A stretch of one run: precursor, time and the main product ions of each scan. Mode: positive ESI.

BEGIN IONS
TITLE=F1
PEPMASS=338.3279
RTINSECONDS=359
191.1653 14
212.1905 8
240.2239 9
254.2395 9
261.2464 10
268.2498 10
296.3161 19
297.3224 8
303.2943 37
304.2951 10
320.3154 10
321.3064 38
322.3040 11
338.3292 100
END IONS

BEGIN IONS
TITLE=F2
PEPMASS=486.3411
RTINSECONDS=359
262.0927 2
374.2194 23
375.2222 6
376.2249 1
483.3528 3
484.3551 1
486.3464 100
END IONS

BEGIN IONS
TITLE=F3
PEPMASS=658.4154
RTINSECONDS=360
274.1313 21
292.1401 18
486.2716 9
487.3233 5
519.4273 6
547.3214 9
577.4509 7
598.4109 7
599.4248 12
656.4141 5
658.4175 100
END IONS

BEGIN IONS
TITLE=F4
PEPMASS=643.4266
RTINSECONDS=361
477.3067 6
640.3362 5
641.3746 7
643.4317 100
END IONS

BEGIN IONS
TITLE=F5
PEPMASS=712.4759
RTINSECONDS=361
163.9946 11
549.4773 20
550.4783 7
571.4652 36
572.4608 16
573.4712 8
575.4958 100
576.4974 17
577.5015 6
669.4429 25
670.4507 11
709.4478 4
710.4509 9
712.4783 21
END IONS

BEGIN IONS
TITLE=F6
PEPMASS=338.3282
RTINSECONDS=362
177.1514 10
195.1621 11
198.1692 9
219.1983 10
251.2282 9
254.2402 13
261.2457 9
268.2503 10
296.3127 22
303.2932 67
304.2970 12
321.3030 44
322.3061 14
338.3323 100
END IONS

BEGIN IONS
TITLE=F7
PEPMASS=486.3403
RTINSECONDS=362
374.2198 26
375.2173 8
483.3551 46
484.3607 16
486.3444 100
END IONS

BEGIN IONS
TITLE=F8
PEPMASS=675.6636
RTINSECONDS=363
279.0768 16
303.2971 13
321.3036 24
338.3287 100
339.3317 22
505.2687 29
506.2713 14
561.3279 11
565.2866 17
617.3926 33
618.4091 15
671.9202 15
672.4342 30
673.4515 31
END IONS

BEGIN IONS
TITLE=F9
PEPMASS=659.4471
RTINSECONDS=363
269.1390 9
333.1316 9
334.1183 5
353.1945 5
357.2392 3
381.2678 3
417.2620 5
547.3276 6
577.4506 5
599.4330 14
600.4348 6
656.3926 3
657.3694 17
659.4557 100
END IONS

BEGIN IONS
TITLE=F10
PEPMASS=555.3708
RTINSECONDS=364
264.2561 12
265.2585 6
266.2739 9
292.2878 24
293.2891 6
552.2750 3
553.2925 7
555.3768 100
END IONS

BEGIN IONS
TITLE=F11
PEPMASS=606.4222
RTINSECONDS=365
235.1196 7
258.1388 22
276.1453 35
277.1543 9
322.1516 25
336.1678 16
382.1806 7
434.2850 16
435.2864 7
494.3003 17
495.3092 7
604.3293 27
604.8322 22
606.4242 100
END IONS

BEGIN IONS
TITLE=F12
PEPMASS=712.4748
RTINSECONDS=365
163.9901 6
219.1967 6
280.2549 7
311.2689 5
549.4774 28
550.4810 13
571.4638 28
572.4662 10
575.4917 100
576.5008 18
669.4410 27
670.4426 7
708.9588 5
712.4818 32
END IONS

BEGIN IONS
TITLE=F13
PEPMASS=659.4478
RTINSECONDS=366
269.1383 7
353.1939 5
357.2415 4
381.2646 5
417.2593 4
465.3234 6
487.3045 6
547.3270 4
577.4477 8
599.4318 26
600.4304 8
657.3705 18
657.9097 4
659.4564 100
END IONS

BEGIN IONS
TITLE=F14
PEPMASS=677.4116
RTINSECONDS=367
251.0778 4
261.0634 5
279.0756 11
353.1509 4
505.2638 5
565.2878 5
617.3941 16
618.3917 5
619.4032 5
674.4557 20
674.6635 5
675.4478 20
675.7468 5
677.4183 100
END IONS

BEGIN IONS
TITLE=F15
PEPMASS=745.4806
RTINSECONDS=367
194.9926 10
249.1499 8
295.1487 7
379.2143 17
491.3350 12
492.3479 7
513.3178 7
575.4971 16
663.5004 10
664.5000 6
685.4698 33
686.4704 16
743.4753 9
745.4852 100
END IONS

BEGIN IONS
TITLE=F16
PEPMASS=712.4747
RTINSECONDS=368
163.9908 8
549.3340 7
549.4796 23
550.4783 8
571.4612 29
572.4611 12
575.4981 100
576.4976 19
669.4418 21
670.4417 15
671.4535 7
708.9394 6
709.4358 10
712.4800 27
END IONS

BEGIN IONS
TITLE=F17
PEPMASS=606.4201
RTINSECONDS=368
276.1460 24
277.1487 7
304.1425 14
305.1509 5
322.1523 100
323.1559 14
388.2784 6
434.2829 48
435.2820 14
494.3008 5
546.4093 12
604.3302 20
604.8315 21
606.4243 42
END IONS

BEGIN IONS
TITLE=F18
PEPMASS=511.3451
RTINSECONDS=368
509.2563 14
511.3474 100
END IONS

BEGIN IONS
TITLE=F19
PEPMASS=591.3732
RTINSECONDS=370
213.0561 1
285.1272 1
311.2817 1
419.2276 1
479.2531 8
480.2556 2
481.2685 5
531.3611 1
533.3741 2
535.3193 3
588.0183 1
588.3963 1
589.4224 2
591.3810 100
END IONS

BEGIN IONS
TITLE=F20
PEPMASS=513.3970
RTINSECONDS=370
510.2394 3
511.3535 30
513.4028 100
END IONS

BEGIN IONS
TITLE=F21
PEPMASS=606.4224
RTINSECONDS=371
276.1470 31
277.1515 7
304.1419 22
305.1476 6
322.1542 100
323.1565 22
388.2740 6
434.2792 30
435.2821 8
546.4080 14
547.4079 6
604.3325 5
604.8307 4
606.4266 18
END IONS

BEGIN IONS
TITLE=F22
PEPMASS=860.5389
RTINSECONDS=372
314.1585 11
415.1643 100
416.1685 26
471.2270 93
472.2297 24
527.2912 94
528.2993 30
563.2189 22
564.2218 11
581.2325 31
619.2831 16
675.3465 18
800.5216 13
858.5373 38
END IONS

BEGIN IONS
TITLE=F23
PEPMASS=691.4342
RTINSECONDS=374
205.0715 6
251.0791 18
269.0891 5
325.1524 4
519.2842 8
549.4775 35
550.4800 15
551.4897 7
579.3037 4
631.4103 10
632.4196 5
688.4698 13
689.4711 7
691.4354 100
END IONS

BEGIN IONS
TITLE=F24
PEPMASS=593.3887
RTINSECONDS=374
213.0618 5
367.1233 4
419.2343 3
421.2431 7
479.2518 15
480.2555 3
481.2653 7
531.3523 9
532.3578 3
533.3701 17
534.3726 4
591.3782 100
591.8726 6
593.3953 93
END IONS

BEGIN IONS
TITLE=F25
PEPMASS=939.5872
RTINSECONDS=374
301.1657 1
661.3989 2
662.4116 1
935.5910 3
935.9395 2
936.2672 3
936.6080 4
937.6046 4
939.5974 100
END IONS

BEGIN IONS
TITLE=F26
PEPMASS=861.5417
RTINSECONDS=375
286.1696 18
314.1640 23
332.1732 23
360.1712 25
415.1657 60
471.2273 43
472.2298 23
527.2887 41
528.2939 24
740.5177 22
800.5309 40
858.5333 49
859.5500 36
861.5496 100
END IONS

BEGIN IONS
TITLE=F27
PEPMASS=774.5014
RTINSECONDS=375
260.1512 5
270.1332 4
288.1467 6
316.1421 5
334.1529 7
381.3231 4
542.3364 5
602.3563 6
654.4639 7
712.4736 4
714.4857 16
715.4915 7
772.4927 17
774.5101 100
END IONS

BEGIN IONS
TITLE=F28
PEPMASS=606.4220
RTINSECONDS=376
225.0633 21
269.0955 23
276.1453 15
304.1360 16
322.1521 57
363.1205 11
381.1388 16
434.2755 16
493.2666 100
494.2751 17
545.3738 24
546.3876 16
604.3284 32
604.8365 23
END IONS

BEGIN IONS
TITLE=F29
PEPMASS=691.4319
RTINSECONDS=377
233.0668 8
251.0784 20
269.0906 15
325.1517 5
519.2831 6
549.4780 32
550.4818 10
551.4912 6
628.4471 6
631.4128 16
632.4206 8
688.4706 35
689.4750 18
691.4362 100
END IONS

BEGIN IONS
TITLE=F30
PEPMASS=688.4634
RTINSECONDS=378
251.0796 16
269.0906 9
308.1375 6
325.1527 5
516.3177 14
517.3240 5
549.4778 42
550.4810 8
576.3399 8
628.4473 14
629.4518 5
631.4100 10
686.4541 16
688.4713 100
END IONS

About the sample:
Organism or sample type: Pseudomonas fluorescens
MS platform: Bruker micrOTOF II
This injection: setting: wheat rhizosphere; method: Bruker micrOTOF II LC-MS/MS
Data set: Large Pseudomonas UK Collection
Repository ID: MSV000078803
